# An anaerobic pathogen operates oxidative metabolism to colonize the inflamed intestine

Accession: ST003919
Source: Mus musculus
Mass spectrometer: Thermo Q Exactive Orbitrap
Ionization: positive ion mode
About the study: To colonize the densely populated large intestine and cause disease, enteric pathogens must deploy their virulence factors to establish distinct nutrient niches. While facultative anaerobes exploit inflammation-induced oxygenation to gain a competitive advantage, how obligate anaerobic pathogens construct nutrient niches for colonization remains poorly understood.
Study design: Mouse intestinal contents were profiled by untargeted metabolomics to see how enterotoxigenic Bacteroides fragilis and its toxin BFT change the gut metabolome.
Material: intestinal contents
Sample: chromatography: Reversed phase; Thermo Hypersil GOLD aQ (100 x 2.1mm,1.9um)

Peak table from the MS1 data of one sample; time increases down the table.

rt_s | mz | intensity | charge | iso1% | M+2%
63 | 342.1406 | 2.2e6 | - | - | -
63 | 341.1066 | 2.0e6 | - | - | -
63 | 207.0976 | 1.8e6 | - | - | -
63 | 317.1455 | 1.7e6 | - | - | -
63 | 234.1085 | 1.6e6 | - | - | -
63 | 353.2182 | 1.6e6 | - | - | -
63 | 289.1504 | 1.4e6 | - | - | -
63 | 372.1512 | 1.3e6 | - | - | -
63 | 400.1461 | 1.2e6 | - | - | -
63 | 252.1077 | 1.1e6 | - | - | -
63 | 391.1933 | 1.1e6 | - | - | -
63 | 399.1122 | 1.0e6 | - | - | -
63 | 419.1884 | 1.0e6 | - | - | -
63 | 429.2454 | 8.9e5 | - | - | -
63 | 277.0894 | 8.8e5 | - | - | -
63 | 434.1876 | 8.8e5 | - | - | -
63 | 244.1404 | 8.3e5 | - | - | -
63 | 385.0965 | 8.2e5 | - | - | -
63 | 340.1250 | 7.9e5 | - | - | -
63 | 386.1305 | 7.8e5 | - | - | -
63 | 291.1549 | 7.6e5 | - | - | -
63 | 358.1719 | 7.5e5 | - | - | -
63 | 221.0768 | 8.3e6 | 1 | 8 | -
63 | 176.1030 | 7.7e6 | 1 | 8 | -
63 | 84.0448 | 7.6e6 | 1 | 8 | -
63 | 102.0551 | 7.2e6 | - | - | -
63 | 149.0639 | 7.1e6 | 1 | 15 | -
63 | 221.1860 | 6.3e6 | 1 | 12 | -
63 | 276.1190 | 6.1e6 | 1 | 13 | -
63 | 162.1125 | 6.0e6 | - | - | -
63 | 126.0219 | 5.2e6 | - | - | -
63 | 173.0558 | 4.8e6 | - | - | -
63 | 266.1234 | 4.5e6 | - | - | -
63 | 357.2243 | 4.5e6 | 1 | 13 | -
63 | 177.0870 | 3.1e6 | - | - | -
63 | 248.1241 | 2.2e6 | - | - | -
63 | 115.0632 | 2.1e6 | - | - | -
63 | 272.1716 | 2.1e6 | - | - | -
63 | 74.0600 | 2.0e6 | - | - | -
63 | 88.0397 | 2.0e6 | - | - | -
